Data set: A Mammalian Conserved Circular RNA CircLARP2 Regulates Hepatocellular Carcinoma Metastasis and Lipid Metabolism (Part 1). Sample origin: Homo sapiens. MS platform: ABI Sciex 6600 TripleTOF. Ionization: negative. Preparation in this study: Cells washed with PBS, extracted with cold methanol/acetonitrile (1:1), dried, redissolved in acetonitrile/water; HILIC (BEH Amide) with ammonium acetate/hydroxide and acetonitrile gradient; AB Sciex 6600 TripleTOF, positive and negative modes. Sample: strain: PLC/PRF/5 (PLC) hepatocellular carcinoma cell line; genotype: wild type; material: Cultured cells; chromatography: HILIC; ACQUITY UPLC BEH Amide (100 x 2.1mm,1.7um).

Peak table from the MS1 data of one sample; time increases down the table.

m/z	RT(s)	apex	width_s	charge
782.611	745	1.7e5	9	-
762.569	745	1.2e5	24	-
934.547	745	1.0e5	12	-
206.973	746	1.0e6	34	-
872.581	746	6.4e5	8	1
1236.735	746	2.8e5	12	1
910.616	746	2.0e5	22	-
1592.258	746	1.8e5	7	1
940.569	746	1.7e5	8	-
835.619	746	1.6e5	13	1
1545.206	746	1.2e5	7	-
1578.216	746	1.1e5	15	-
230.956	746	1.0e5	27	-
776.605	746	1.0e5	7	-
682.602	747	9.3e5	8	1
838.562	747	8.2e5	8	1
906.549	747	1.9e5	7	1
1016.579	747	1.5e5	11	1
221.155	747	1.2e5	21	-
1142.740	748	6.2e5	7	1
1288.739	748	4.3e5	6	1
820.592	748	3.1e5	8	1
1383.874	748	2.9e5	9	1
808.596	748	2.7e5	17	1
636.596	748	2.6e5	7	1
802.644	748	2.5e5	7	1
1282.725	748	1.9e5	7	1
249.979	748	1.7e5	54	-
1174.747	748	1.6e5	7	1
900.533	748	1.6e5	10	-
904.648	748	1.5e5	8	1
656.586	748	1.5e5	8	-
604.570	748	1.3e5	4	-
664.592	748	1.3e5	10	1
902.595	748	1.3e5	7	-
1304.711	748	1.2e5	4	-
672.574	748	1.2e5	8	-
377.274	748	1.1e5	31	-
220.147	748	9.6e4	31	-
650.576	749	6.6e5	6	1
960.673	749	6.1e5	8	1
954.606	749	4.4e5	8	1
1265.850	749	3.7e5	7	1
1204.800	749	3.7e5	9	1
948.590	749	2.4e5	11	1
1277.852	749	2.2e5	7	-
1022.594	749	1.6e5	7	-
936.632	749	1.5e5	7	-
1210.725	749	1.2e5	6	1
640.547	749	1.1e5	6	-
823.607	749	1.1e5	18	-
242.944	750	4.2e5	13	-
578.554	750	2.7e5	6	1
641.550	750	2.1e5	7	1
945.647	750	1.8e5	10	1
962.646	750	1.7e5	7	1
919.631	750	1.7e5	13	-
310.932	750	1.6e5	13	-
692.547	750	1.2e5	7	-
1052.753	750	9.7e4	6	-
529.465	751	5.8e5	5	1
838.522	751	3.1e5	6	1
614.531	751	3.1e5	6	1
248.962	751	2.0e5	14	-
304.915	751	1.9e5	10	-
934.660	751	1.5e5	7	1
1357.864	751	1.4e5	7	1
1004.729	751	1.3e5	6	1
316.949	751	1.3e5	8	-
378.920	751	1.1e5	9	-
255.234	751	9.6e4	10	-
832.507	752	2.5e5	6	1
203.060	752	1.7e5	42	-
236.106	752	1.7e5	138	-
852.578	752	1.6e5	8	1
760.511	752	1.3e5	8	-
1476.179	752	1.2e5	6	1
1570.183	752	1.2e5	6	1
900.492	752	1.1e5	5	1
829.608	752	9.4e4	12	-
784.590	753	1.2e6	8	1
794.656	753	8.0e5	7	1
908.648	753	4.3e5	6	1
826.563	753	4.2e5	8	1
612.560	753	3.2e5	7	-
1502.196	753	3.2e5	8	1
834.608	753	2.9e5	6	-
890.553	753	1.7e5	6	-
994.497	753	1.6e5	7	1
325.186	753	1.1e5	43	-
906.510	753	1.1e5	6	-
854.508	753	1.0e5	6	-
830.633	755	1.1e6	8	1
797.593	755	7.3e5	7	-
1480.932	755	6.8e5	7	1
822.567	755	6.6e5	8	1
1432.117	755	4.5e5	6	1
786.523	755	4.2e5	8	1
932.525	755	3.5e5	7	1
912.632	755	3.1e5	11	1
784.627	755	2.7e5	8	1
1395.879	755	2.4e5	8	1
940.674	755	2.2e5	7	1
1454.098	755	1.9e5	6	1
1488.143	755	1.9e5	6	1
918.625	755	1.5e5	9	-
910.531	755	1.4e5	5	1
838.637	755	1.3e5	10	-
1506.129	755	1.1e5	5	1
980.622	755	1.1e5	8	1
858.522	756	1.1e6	7	1
1480.115	756	6.5e5	6	1
826.681	756	6.1e5	8	1
870.659	756	4.2e5	12	1
926.509	756	4.2e5	8	1
1484.147	756	3.5e5	6	1
1528.214	756	3.3e5	6	1
1524.225	756	3.2e5	5	1
822.605	756	2.9e5	16	-
813.541	756	2.6e5	9	-
842.545	756	2.1e5	10	1
864.656	756	2.0e5	5	1
873.487	756	1.3e5	5	-
889.677	756	1.3e5	5	-
791.561	756	1.1e5	6	-
884.536	756	1.1e5	5	-
845.684	757	8.7e5	8	-
728.186	757	3.4e5	6	1
846.568	757	3.1e5	5	1
1556.249	757	2.8e5	5	1
1508.146	757	2.4e5	5	1
988.704	757	2.1e5	8	1
666.562	757	2.1e5	5	-
812.526	757	2.0e5	7	-
1548.103	757	2.0e5	5	1
785.659	757	1.5e5	5	1
464.317	757	1.3e5	5	-
1535.166	757	9.3e4	4	-
676.591	758	1.2e6	7	1
846.680	758	9.3e5	8	1
814.644	758	9.2e5	7	1
1006.701	758	8.0e5	5	1
728.920	758	4.0e5	7	1
1033.720	758	3.0e5	4	-
281.250	758	2.8e5	7	-
1768.281	758	2.5e5	4	-
1152.704	758	2.3e5	4	-
906.663	758	1.4e5	4	-
630.585	758	1.3e5	6	-
1369.863	759	8.5e5	6	1
1609.230	759	4.3e5	7	1
768.638	759	2.4e5	5	-
1039.716	759	1.5e5	5	-
1101.695	759	1.1e5	4	-
806.635	760	6.5e5	10	1
819.668	760	2.3e5	5	-
1221.823	760	2.1e5	5	-
820.668	760	2.0e5	7	-
1323.857	760	2.0e5	5	-
1146.689	760	1.8e5	4	-
1750.385	761	3.2e5	6	2
301.932	761	2.2e5	5	-
651.579	761	1.9e5	4	-
705.567	762	4.4e5	9	-
708.618	762	1.7e5	6	-
857.201	763	9.0e5	9	1
987.637	763	8.7e5	12	1
1670.860	763	3.6e5	4	1
941.639	763	3.3e5	10	-
799.605	763	2.1e5	9	-
973.659	763	1.5e5	21	-
1738.347	764	8.5e5	8	1
834.626	764	7.7e5	10	1
859.136	764	6.1e5	8	1
1058.699	764	4.2e5	7	1
1426.188	764	3.8e5	10	-
613.506	764	2.6e5	8	-
971.663	764	2.4e5	7	-
1737.379	764	2.1e5	5	-
1428.194	764	1.7e5	9	-
1567.256	765	3.4e5	9	1
217.786	765	1.6e5	6	-
1515.225	765	1.5e5	12	-
1661.332	765	1.4e5	6	-
1699.339	765	2.9e5	7	1
850.654	765	1.9e5	21	-
726.629	767	3.4e5	8	-
1778.379	767	1.8e5	5	-
1234.830	767	1.5e5	7	-
856.647	767	1.4e5	7	-
848.654	768	5.7e5	22	-
936.674	768	4.8e5	10	1
1712.330	768	4.3e5	9	1
1674.327	768	4.3e5	6	1
1452.203	768	3.9e5	9	1
732.585	768	3.7e5	8	-
1427.189	768	3.4e5	12	-
1042.745	768	2.7e5	7	1
680.622	768	2.0e5	6	-
833.095	768	1.8e5	5	-
1134.789	768	1.8e5	10	-
870.625	769	7.0e5	18	1
800.620	769	6.4e5	12	1
826.637	769	4.8e5	10	1
822.568	769	3.5e5	12	1
1686.314	769	2.4e5	6	1
639.523	770	8.0e5	7	1
1109.780	770	1.4e5	6	-
1036.629	770	1.0e5	8	-
700.613	770	9.5e4	5	-
1154.783	771	1.1e6	7	1
967.638	771	8.8e5	8	1
716.563	771	7.7e5	9	1
961.622	771	6.1e5	9	1
928.630	771	6.1e5	9	1
821.635	771	5.6e5	8	1
816.588	771	2.5e5	6	-
945.645	771	2.0e5	6	1
824.673	771	1.9e5	4	-
895.669	771	1.6e5	11	-
654.606	771	1.0e5	5	-
1137.740	771	9.8e4	8	1
665.539	772	8.0e5	7	1
954.646	772	5.1e5	13	1
1029.610	772	2.2e5	7	1
889.624	772	2.0e5	5	1
823.675	772	1.8e5	8	-
910.656	772	1.7e5	10	1
770.573	772	1.4e5	13	-
1207.811	773	6.3e5	7	1
1084.717	773	5.1e5	6	1
1161.805	773	2.6e5	10	1
1035.626	773	2.1e5	7	-
951.683	773	2.0e5	8	1
652.591	773	1.6e5	7	-
1478.218	773	1.5e5	9	1
852.654	773	1.3e5	22	-
1006.700	773	1.1e5	4	-
1152.703	773	1.1e5	5	-
1097.596	773	1.1e5	4	-
1022.633	773	1.1e5	12	-
996.616	773	9.8e4	9	-
796.589	774	2.9e5	8	-
1260.787	774	2.3e5	5	1
1146.793	774	2.0e5	6	1
980.663	774	1.9e5	10	-
864.653	774	1.9e5	14	1
788.585	774	1.3e5	47	-
810.606	774	1.2e5	9	1
797.554	774	1.1e5	12	-
527.449	774	9.6e4	5	-
1163.755	775	3.5e5	14	1
596.565	775	2.8e5	6	-
1673.363	775	1.7e5	6	-
766.579	775	1.4e5	8	-
1055.626	776	4.5e5	11	1
849.651	776	4.5e5	21	-
626.575	776	4.3e5	7	1
874.668	776	4.2e5	26	1
915.637	776	3.6e5	13	1
890.698	776	3.5e5	7	1
757.597	776	3.1e5	9	-
941.639	776	2.4e5	9	-
983.624	776	1.9e5	11	-
806.587	776	1.2e5	22	-
844.692	776	1.1e5	5	1
858.216	776	1.1e5	9	-
769.626	777	9.8e5	8	1
1061.642	777	4.7e5	11	1
1123.614	777	2.0e5	11	1
842.674	777	1.7e5	7	-
1009.628	777	1.4e5	10	1
1002.602	777	1.4e5	8	1
837.614	777	1.1e5	6	-
817.620	777	1.1e5	24	-
777.552	777	1.0e5	31	-
1234.770	778	1.1e6	7	1
1120.777	778	9.8e5	7	1
1129.631	778	1.6e5	10	1
1302.758	779	2.6e5	6	1
1156.755	779	2.5e5	6	1
810.567	779	2.1e5	23	-
742.543	779	1.8e5	36	1
1266.796	779	1.6e5	7	1
908.680	779	1.2e5	10	1
1039.646	779	1.1e5	7	-
981.665	779	1.1e5	12	-
1500.930	779	9.3e4	5	1
1198.809	780	9.6e5	7	1
696.618	780	7.8e5	8	1
870.667	780	4.5e5	13	-
248.962	780	3.9e5	14	-
310.932	780	3.1e5	14	-
650.612	780	1.9e5	8	1
882.665	780	1.5e5	10	-
384.937	780	1.0e5	7	-
902.548	780	9.8e4	15	-
678.607	781	8.7e5	7	1
918.665	781	5.5e5	8	1
708.619	781	4.8e5	7	1
746.572	781	4.3e5	7	1
1189.771	781	2.6e5	13	1
316.949	781	2.5e5	8	-
1152.805	781	1.9e5	5	-
743.613	781	1.8e5	8	-
791.603	781	1.3e5	29	-
686.589	781	1.1e5	5	-
814.561	781	1.1e5	6	-
825.670	781	1.0e5	6	-
732.579	782	7.8e5	6	1
840.578	782	6.6e5	13	1
972.739	782	6.5e5	6	1
1086.732	782	4.5e5	6	1
778.569	782	3.1e5	8	1
872.701	782	2.5e5	5	-
622.580	782	1.9e5	8	-
746.497	782	1.8e5	5	1
703.602	782	1.7e5	6	1
1562.936	782	1.7e5	6	1
908.565	782	1.6e5	10	1
934.581	782	1.5e5	5	-
866.593	783	5.0e5	10	1
1409.894	783	4.8e5	8	1
1058.640	783	2.1e5	7	1
938.690	783	1.8e5	18	-
990.652	784	1.0e6	8	1
628.547	784	9.7e5	7	1
1732.341	784	4.3e5	6	1
984.636	784	4.1e5	8	1
652.591	784	3.7e5	7	1
916.607	784	2.7e5	8	1
833.614	784	2.0e5	17	-
1052.624	784	1.8e5	7	1
720.483	784	1.6e5	6	-
1006.622	784	1.6e5	7	-
876.659	784	1.4e5	8	-
1477.881	784	9.3e4	7	-
992.729	785	1.1e6	7	1
1664.355	785	8.5e5	6	1
968.654	785	4.8e5	7	-
706.564	785	4.7e5	7	1
893.687	785	4.5e5	7	1
946.726	785	3.5e5	6	1
938.635	785	2.9e5	8	1
936.583	785	2.7e5	6	1
1618.346	785	2.7e5	8	1
1737.356	785	2.2e5	7	-
752.554	785	2.2e5	8	-
953.595	785	2.1e5	9	1
1655.327	785	1.6e5	4	-
1608.283	785	1.6e5	7	1
647.617	785	1.6e5	9	-
1363.888	785	1.5e5	7	1
1060.717	785	1.4e5	8	1
1658.303	785	1.1e5	4	1
648.596	785	1.0e5	6	-
527.449	787	8.0e5	7	1
1582.265	787	2.3e5	8	1
896.685	787	1.6e5	15	1
677.587	787	1.4e5	7	-
914.633	787	1.3e5	10	-
1674.385	787	1.3e5	11	1
683.609	787	1.2e5	5	-
886.707	787	1.0e5	19	-
1291.867	787	5.4e5	6	1
726.628	787	1.7e5	18	-
1556.251	787	1.1e5	5	-
811.570	787	1.1e5	22	-
906.640	787	9.7e4	5	-
1638.337	788	5.1e5	5	1
942.640	788	2.8e5	7	1
989.654	788	2.3e5	9	-
1467.836	788	2.1e5	6	1
1706.325	788	1.8e5	6	1
1711.343	788	1.5e5	6	-
1400.868	788	1.5e5	9	-
1593.335	788	1.5e5	4	-
690.265	788	1.4e5	5	-
831.598	788	1.4e5	17	-
390.375	788	1.1e5	9	-
682.578	790	1.1e6	9	1
734.634	790	8.2e5	7	1
1643.354	790	4.0e5	6	1
772.516	790	3.9e5	7	1
729.618	790	3.6e5	7	1
806.616	790	3.4e5	7	1
995.668	790	3.3e5	10	1
890.593	790	2.9e5	8	1
1612.320	790	2.6e5	5	1
867.671	790	2.3e5	7	-
690.934	790	1.9e5	8	-
829.090	790	1.8e5	5	-
1441.837	790	1.7e5	9	1
1336.215	790	1.5e5	6	-
1474.267	790	1.3e5	10	1
910.566	790	1.0e5	5	-
913.630	790	1.0e5	12	-
789.521	790	9.3e4	6	-
804.580	791	1.1e6	47	-
964.635	791	5.7e5	7	1
